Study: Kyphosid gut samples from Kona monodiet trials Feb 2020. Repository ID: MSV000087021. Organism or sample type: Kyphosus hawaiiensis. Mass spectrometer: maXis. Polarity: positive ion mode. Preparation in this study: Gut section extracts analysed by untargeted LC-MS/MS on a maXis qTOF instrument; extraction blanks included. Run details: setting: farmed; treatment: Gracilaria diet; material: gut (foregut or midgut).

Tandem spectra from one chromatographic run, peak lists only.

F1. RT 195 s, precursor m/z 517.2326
Mass | relative abundance
----- | -----
312.1554 | 999
183.1125 | 936
340.1512 | 506
211.1077 | 163
313.1595 | 148
184.1147 | 129
455.2165 | 104
341.1500 | 96
227.1016 | 62
229.1157 | 51
102.0561 | 39
213.0854 | 38
155.1164 | 34
228.1332 | 34

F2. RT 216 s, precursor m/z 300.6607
Mass | relative abundance
----- | -----
110.0712 | 999
178.1344 | 742
223.1546 | 462
136.0746 | 201
251.1499 | 169
179.1363 | 84
224.1590 | 66
111.0745 | 64
232.0798 | 60
91.0550 | 54
290.1616 | 50
130.0647 | 50
119.0488 | 47
95.0607 | 42

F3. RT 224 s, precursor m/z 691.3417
Mass | relative abundance
----- | -----
230.1135 | 999
297.1559 | 572
214.1191 | 297
186.1240 | 246
444.2238 | 221
315.1668 | 186
377.1801 | 169
231.1169 | 111
298.1591 | 95
213.0864 | 62
445.2244 | 60
378.1898 | 44
462.2350 | 41
215.1221 | 41

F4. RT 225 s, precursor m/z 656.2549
Mass | relative abundance
----- | -----
173.0919 | 999
209.0575 | 144
191.0470 | 111
543.7147 | 106
443.6770 | 76
544.2206 | 70
374.1243 | 58
434.6738 | 56
166.0842 | 55
358.1854 | 53
656.2495 | 52
124.0744 | 49
324.1311 | 49
576.1614 | 49

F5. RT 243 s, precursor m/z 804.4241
Mass | relative abundance
----- | -----
230.1136 | 999
228.1343 | 422
557.3083 | 394
410.2398 | 331
377.1818 | 303
575.3197 | 294
297.1571 | 203
428.2501 | 187
327.2028 | 176
558.3055 | 167
231.1158 | 159
804.4255 | 132
330.1819 | 116
458.2399 | 110

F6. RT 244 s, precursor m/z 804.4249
Mass | relative abundance
----- | -----
230.1133 | 999
228.1347 | 494
557.3086 | 387
377.1817 | 360
410.2401 | 352
575.3192 | 316
327.2036 | 210
428.2513 | 185
297.1564 | 168
231.1147 | 159
429.2520 | 121
804.4230 | 113
558.3064 | 108
330.1801 | 102

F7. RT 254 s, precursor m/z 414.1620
Mass | relative abundance
----- | -----
343.1644 | 999
344.1692 | 340
297.1228 | 173
299.1412 | 142
122.0594 | 117
123.0676 | 94
219.0411 | 71
132.0095 | 66
164.0708 | 65
404.2005 | 62
95.0719 | 61
180.1033 | 57
254.1229 | 54
170.0605 | 54

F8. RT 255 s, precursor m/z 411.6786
Mass | relative abundance
----- | -----
343.1649 | 999
344.1712 | 249
122.0599 | 155
124.0765 | 147
136.0750 | 86
132.0117 | 75
409.2221 | 72
202.0205 | 70
123.0682 | 65
236.0695 | 56
283.1479 | 55
181.0515 | 54
164.0701 | 54
392.2019 | 54

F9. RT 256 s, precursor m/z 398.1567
Mass | relative abundance
----- | -----
182.0491 | 999
266.1074 | 656
248.0954 | 230
183.0510 | 122
231.0698 | 70
267.1079 | 62
209.0569 | 56
299.1374 | 54
249.0999 | 53
123.0685 | 53
120.0808 | 52
297.1264 | 49
268.1020 | 47
205.0602 | 41

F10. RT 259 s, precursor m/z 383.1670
Mass | relative abundance
----- | -----
180.1021 | 999
122.0595 | 196
301.1555 | 153
343.1649 | 119
181.1048 | 83
138.0900 | 81
179.0953 | 74
344.1656 | 71
162.0912 | 65
159.0909 | 55
122.0273 | 49
302.1559 | 48
260.0604 | 47
120.0815 | 43

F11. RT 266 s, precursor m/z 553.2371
Mass | relative abundance
----- | -----
464.2178 | 999
173.0913 | 605
465.2219 | 378
450.1991 | 213
253.0827 | 163
345.1396 | 134
451.2068 | 126
466.2265 | 102
297.1250 | 94
124.0785 | 83
287.1372 | 77
86.0978 | 74
343.1690 | 67
180.1018 | 60

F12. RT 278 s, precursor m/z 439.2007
Mass | relative abundance
----- | -----
296.1435 | 999
197.0742 | 864
297.1476 | 227
180.0463 | 115
298.1411 | 80
198.0734 | 76
229.1325 | 62
313.0869 | 50

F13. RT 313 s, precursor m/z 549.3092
Mass | relative abundance
----- | -----
415.3209 | 999
397.3094 | 453
416.3241 | 339
433.3311 | 292
253.1950 | 276
379.3000 | 144
398.3145 | 139
434.3343 | 99
281.2271 | 94
159.1031 | 74
227.1784 | 66
417.3257 | 62
215.1789 | 58
255.2111 | 54

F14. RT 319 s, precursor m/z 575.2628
Mass | relative abundance
----- | -----
575.2626 | 999
142.9385 | 206
492.3393 | 42
491.3403 | 17
520.3121 | 15
474.3271 | 14
126.0213 | 13
493.3393 | 12
144.9361 | 10
475.3289 | 10
455.3136 | 9
160.9489 | 9
321.2526 | 8
253.1968 | 8

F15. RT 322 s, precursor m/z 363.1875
Mass | relative abundance
----- | -----
363.1878 | 999
104.9684 | 337
345.1779 | 293
122.9776 | 199
102.9512 | 80
93.0705 | 70
123.1188 | 67
171.1001 | 66
105.0708 | 53
139.0815 | 52
135.1159 | 51

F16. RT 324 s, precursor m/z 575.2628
Mass | relative abundance
----- | -----
575.2624 | 999
142.9376 | 186
148.0036 | 39
492.3441 | 28
184.0741 | 26
160.9502 | 23
126.0218 | 19

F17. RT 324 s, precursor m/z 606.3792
Mass | relative abundance
----- | -----
184.0732 | 999
104.1071 | 377
588.3662 | 345
589.3697 | 224
590.3752 | 47
185.0736 | 46
142.9385 | 45
331.2654 | 42
86.0965 | 41
105.1098 | 40
570.3530 | 40

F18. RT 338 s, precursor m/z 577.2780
Mass | relative abundance
----- | -----
577.2781 | 999
142.9385 | 89
544.3092 | 22
457.3253 | 11
148.0035 | 10
526.3021 | 8
575.2632 | 6
545.3118 | 6

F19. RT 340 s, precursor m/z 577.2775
Mass | relative abundance
----- | -----
577.2778 | 999
142.9385 | 86
544.3064 | 30
148.0031 | 21
457.3275 | 11
526.2997 | 10
545.3136 | 9
575.2631 | 6
204.0312 | 5

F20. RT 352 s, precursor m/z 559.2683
Mass | relative abundance
----- | -----
559.2678 | 999
142.9382 | 338
504.3155 | 78
379.3012 | 50
505.3132 | 27
557.2496 | 22
253.1964 | 17
250.1135 | 15
476.3389 | 14
213.1642 | 13
506.3149 | 13
144.9340 | 13
148.0013 | 13
143.9367 | 11

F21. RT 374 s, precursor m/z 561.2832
Mass | relative abundance
----- | -----
561.2831 | 999
142.9385 | 216
559.2678 | 170
148.0043 | 79
526.2946 | 60
541.2586 | 21
439.3157 | 20
528.3026 | 19
527.2996 | 19
160.9490 | 15
529.3119 | 13
542.2595 | 11

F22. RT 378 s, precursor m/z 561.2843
Mass | relative abundance
----- | -----
561.2847 | 999
142.9385 | 272
148.0038 | 99
528.3093 | 95
559.2694 | 30
526.2924 | 27
413.2635 | 24
435.2390 | 21
529.3080 | 16
496.2100 | 13

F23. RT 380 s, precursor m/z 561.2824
Mass | relative abundance
----- | -----
561.2830 | 999
142.9383 | 391
528.3109 | 269
148.0039 | 191
529.3126 | 64
546.3251 | 27
441.3324 | 25
366.1725 | 19
442.3308 | 17
144.9343 | 15
380.1830 | 14

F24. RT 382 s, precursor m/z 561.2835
Mass | relative abundance
----- | -----
561.2828 | 999
142.9388 | 603
528.3101 | 427
148.0034 | 297
529.3184 | 106
559.2667 | 69
441.3334 | 57
160.9500 | 41
144.9336 | 39
546.3226 | 38
442.3325 | 36
530.3107 | 35
352.1532 | 19
403.3132 | 19

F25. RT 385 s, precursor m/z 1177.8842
Mass | relative abundance
----- | -----
357.2792 | 999
358.2825 | 265
375.2896 | 110
359.2858 | 37
339.2686 | 33

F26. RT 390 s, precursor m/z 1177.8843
Mass | relative abundance
----- | -----
357.2790 | 999
358.2823 | 259
375.2894 | 174
785.5919 | 114
786.5952 | 62
339.2682 | 62
376.2928 | 45
359.2857 | 36

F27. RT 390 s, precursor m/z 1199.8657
Mass | relative abundance
----- | -----
415.2823 | 999
416.2855 | 260
433.2926 | 175
807.5740 | 159
808.5779 | 87
434.2961 | 44
417.2886 | 41

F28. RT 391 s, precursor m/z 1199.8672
Mass | relative abundance
----- | -----
415.2822 | 999
416.2854 | 290
433.2927 | 176
807.5742 | 136
808.5802 | 67
417.2862 | 39
434.2971 | 37

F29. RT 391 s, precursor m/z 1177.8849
Mass | relative abundance
----- | -----
357.2794 | 999
358.2840 | 229
375.2894 | 146
785.5915 | 63
339.2691 | 56
376.2927 | 41
786.5950 | 41
359.2845 | 30

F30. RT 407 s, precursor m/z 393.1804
Mass | relative abundance
----- | -----
375.1707 | 999
104.9683 | 202
138.9565 | 195
347.1735 | 195
376.1735 | 191
393.1798 | 84
377.1655 | 66
348.1803 | 57
119.0850 | 53

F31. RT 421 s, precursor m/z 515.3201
Mass | relative abundance
----- | -----
515.3181 | 999
513.3049 | 185
454.2009 | 65
203.0511 | 41
455.2080 | 34

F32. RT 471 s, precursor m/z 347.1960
Mass | relative abundance
----- | -----
347.1962 | 999
179.1422 | 50

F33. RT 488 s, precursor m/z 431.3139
Mass | relative abundance
----- | -----
431.3131 | 999
373.2116 | 108
429.2576 | 35
374.2130 | 28
301.1382 | 17
317.1366 | 12

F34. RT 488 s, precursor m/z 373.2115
Mass | relative abundance
----- | -----
373.2108 | 999
179.1436 | 48

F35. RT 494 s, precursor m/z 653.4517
Mass | relative abundance
----- | -----
349.2116 | 999
350.2161 | 230
651.3721 | 120
325.2112 | 72
373.2120 | 39

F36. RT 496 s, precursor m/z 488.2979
Mass | relative abundance
----- | -----
488.2986 | 999
432.2357 | 112
349.2102 | 97
373.2114 | 61

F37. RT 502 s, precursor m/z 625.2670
Mass | relative abundance
----- | -----
622.0294 | 999
623.0319 | 245
540.0060 | 117
477.9901 | 51
625.2674 | 40
393.9706 | 37
558.0154 | 33

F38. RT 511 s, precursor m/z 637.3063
Mass | relative abundance
----- | -----
581.2430 | 999
393.0879 | 424
525.1831 | 386
337.0234 | 371
582.2451 | 360
637.3055 | 197
526.1853 | 129
239.0456 | 88
147.1178 | 84
469.1189 | 65
583.2505 | 64
338.0255 | 61
394.0898 | 52
189.1649 | 44

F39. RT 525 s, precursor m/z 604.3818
Mass | relative abundance
----- | -----
604.3820 | 999
602.3664 | 141
548.3234 | 95
327.2278 | 73
184.8904 | 51
602.3185 | 37

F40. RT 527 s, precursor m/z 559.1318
Mass | relative abundance
----- | -----
559.1309 | 999
184.8892 | 49
380.3176 | 47
225.0586 | 43

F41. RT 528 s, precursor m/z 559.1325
Mass | relative abundance
----- | -----
559.1295 | 999
184.8864 | 58
378.2059 | 49

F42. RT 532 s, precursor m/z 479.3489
Mass | relative abundance
----- | -----
479.3488 | 999
407.2915 | 178
339.2319 | 130
271.1644 | 105
379.2985 | 88
477.3284 | 85
184.8889 | 70
408.2962 | 53
477.2796 | 37
476.3183 | 37

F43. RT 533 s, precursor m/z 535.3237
Mass | relative abundance
----- | -----
535.3231 | 999
282.2798 | 113
479.2652 | 110
489.2317 | 34

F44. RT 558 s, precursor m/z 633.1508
Mass | relative abundance
----- | -----
633.1483 | 999
184.8909 | 47
357.0672 | 47
631.4818 | 26
223.0641 | 24
145.0492 | 22
225.0405 | 21
358.0667 | 19
225.0676 | 19

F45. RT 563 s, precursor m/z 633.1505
Mass | relative abundance
----- | -----
633.1502 | 999
184.8861 | 34
145.0495 | 24

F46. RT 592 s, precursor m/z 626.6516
Mass | relative abundance
----- | -----
623.0325 | 999
624.0338 | 775
190.9022 | 175
541.0089 | 104
542.0120 | 84
559.0222 | 62
622.0259 | 58
540.0040 | 58
456.9871 | 54
625.0353 | 51
477.9938 | 49
560.0175 | 45
415.9791 | 44
188.9085 | 41

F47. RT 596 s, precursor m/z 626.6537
Mass | relative abundance
----- | -----
624.0324 | 999
623.0325 | 945
190.9036 | 163
625.0381 | 162
541.0126 | 138
311.2974 | 110
341.2426 | 90
542.0117 | 66
416.9704 | 65
226.1793 | 60
270.2056 | 58
393.9686 | 55
560.0195 | 55
382.3329 | 54

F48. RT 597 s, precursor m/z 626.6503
Mass | relative abundance
----- | -----
623.0317 | 999
624.0364 | 803
190.9022 | 182
541.0086 | 165
311.2952 | 134
382.3327 | 109
625.0356 | 109
477.9908 | 86
542.0124 | 85
341.2415 | 69
622.0339 | 66
478.9950 | 64
270.2044 | 58
312.2962 | 51

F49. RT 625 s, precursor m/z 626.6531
Mass | relative abundance
----- | -----
623.0351 | 999
624.0355 | 996
190.9022 | 419
541.0117 | 216
542.0132 | 152
625.0357 | 102
540.0098 | 83
476.9994 | 81
456.9897 | 77
477.9988 | 70
479.9999 | 66
188.9074 | 62
559.0168 | 59
560.0286 | 56

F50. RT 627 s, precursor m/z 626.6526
Mass | relative abundance
----- | -----
623.0332 | 999
624.0331 | 971
190.9030 | 649
541.0068 | 180
625.0362 | 173
542.0142 | 112
559.0234 | 92
478.9930 | 73
622.0297 | 66
191.9017 | 58
476.9966 | 53
288.9998 | 51
477.9903 | 49
394.9783 | 48

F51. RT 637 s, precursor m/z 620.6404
Mass | relative abundance
----- | -----
540.0060 | 999
477.9906 | 362
558.0173 | 342
475.9939 | 229
455.9878 | 216
393.9698 | 204
413.9789 | 120
415.9731 | 111
331.9542 | 108
351.9590 | 103
541.0089 | 99
457.9846 | 88
329.9604 | 64
291.9380 | 58

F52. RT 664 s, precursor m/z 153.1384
Mass | relative abundance
----- | -----
153.1386 | 999
96.0796 | 108
125.1061 | 78
111.0924 | 57
98.0842 | 44

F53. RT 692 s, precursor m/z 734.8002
Mass | relative abundance
----- | -----
226.9512 | 999
158.9638 | 290
362.9254 | 164
294.9400 | 78
430.9124 | 47
90.9772 | 45
200.9496 | 43
227.9560 | 31

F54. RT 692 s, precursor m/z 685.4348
Mass | relative abundance
----- | -----
685.4348 | 999
226.9514 | 10

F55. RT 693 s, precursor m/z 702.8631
Mass | relative abundance
----- | -----
226.9512 | 999
158.9637 | 343
362.9261 | 126
551.3242 | 77
90.9772 | 65
294.9380 | 60
495.2696 | 56
430.9118 | 48
663.4540 | 47
227.9547 | 44
607.3860 | 31

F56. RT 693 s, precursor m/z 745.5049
Mass | relative abundance
----- | -----
83.0610 | 999
226.9500 | 283
200.9530 | 216
336.9262 | 137
158.9648 | 113
270.9774 | 88
84.0617 | 70
685.4363 | 60
686.4371 | 35
243.9398 | 33

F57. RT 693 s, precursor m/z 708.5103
Mass | relative abundance
----- | -----
551.3254 | 999
607.3906 | 871
495.2635 | 822
663.4541 | 672
200.9511 | 593
552.3301 | 394
608.3931 | 360
664.4604 | 341
226.9500 | 280
496.2676 | 276
336.9265 | 182
158.9634 | 127
439.2034 | 115
665.4616 | 71

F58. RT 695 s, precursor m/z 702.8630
Mass | relative abundance
----- | -----
226.9511 | 999
158.9637 | 236
362.9247 | 105
200.9527 | 49
294.9380 | 43
430.9148 | 41
227.9557 | 37
162.0497 | 32

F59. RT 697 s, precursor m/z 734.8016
Mass | relative abundance
----- | -----
226.9515 | 999
158.9638 | 290
362.9262 | 107
90.9779 | 56
294.9383 | 51
227.9543 | 50

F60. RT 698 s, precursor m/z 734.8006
Mass | relative abundance
----- | -----
226.9511 | 999
158.9639 | 249
362.9267 | 159
90.9769 | 60
294.9387 | 60
227.9531 | 32

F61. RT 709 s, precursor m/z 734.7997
Mass | relative abundance
----- | -----
226.9508 | 999
158.9635 | 267
362.9254 | 181
90.9769 | 82
430.9117 | 47
294.9382 | 43
227.9526 | 41
691.5037 | 32

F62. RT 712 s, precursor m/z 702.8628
Mass | relative abundance
----- | -----
226.9512 | 999
158.9641 | 272
362.9258 | 164
90.9772 | 88
294.9361 | 52
227.9540 | 51
430.9126 | 48

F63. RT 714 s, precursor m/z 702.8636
Mass | relative abundance
----- | -----
226.9515 | 999
158.9642 | 235
362.9269 | 132
90.9774 | 77
430.9149 | 71
294.9394 | 55
227.9561 | 44

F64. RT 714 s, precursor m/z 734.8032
Mass | relative abundance
----- | -----
226.9515 | 999
158.9636 | 229
362.9275 | 106
90.9771 | 78
430.9158 | 37
227.9540 | 32
673.4983 | 31

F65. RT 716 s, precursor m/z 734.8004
Mass | relative abundance
----- | -----
226.9515 | 999
158.9640 | 241
362.9279 | 149
90.9772 | 58
430.9137 | 52
294.9407 | 49

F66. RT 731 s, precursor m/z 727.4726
Mass | relative abundance
----- | -----
591.4951 | 999
592.5016 | 420
226.9510 | 405
158.9645 | 232
90.9769 | 144
685.4372 | 128
593.5040 | 99
216.9228 | 97
686.4413 | 87
200.9519 | 67
218.9220 | 52
320.8663 | 51
388.8512 | 43
725.5809 | 41

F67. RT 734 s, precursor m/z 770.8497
Mass | relative abundance
----- | -----
226.9518 | 999
362.9267 | 212
158.9639 | 190
430.9137 | 135
294.9384 | 56
227.9541 | 45
363.9328 | 32

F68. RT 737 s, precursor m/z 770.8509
Mass | relative abundance
----- | -----
226.9514 | 999
158.9638 | 218
362.9251 | 204
430.9142 | 109
294.9416 | 51
227.9554 | 41
200.9515 | 37
90.9774 | 32

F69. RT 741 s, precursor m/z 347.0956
Mass | relative abundance
----- | -----
347.0954 | 999
142.9389 | 42

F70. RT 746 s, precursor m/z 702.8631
Mass | relative abundance
----- | -----
226.9511 | 999
158.9638 | 246
362.9258 | 161
430.9122 | 68
90.9773 | 64
294.9393 | 43

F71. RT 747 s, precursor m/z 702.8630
Mass | relative abundance
----- | -----
226.9510 | 999
158.9635 | 218
362.9257 | 138
90.9769 | 65
294.9387 | 49
430.9127 | 45
227.9545 | 42
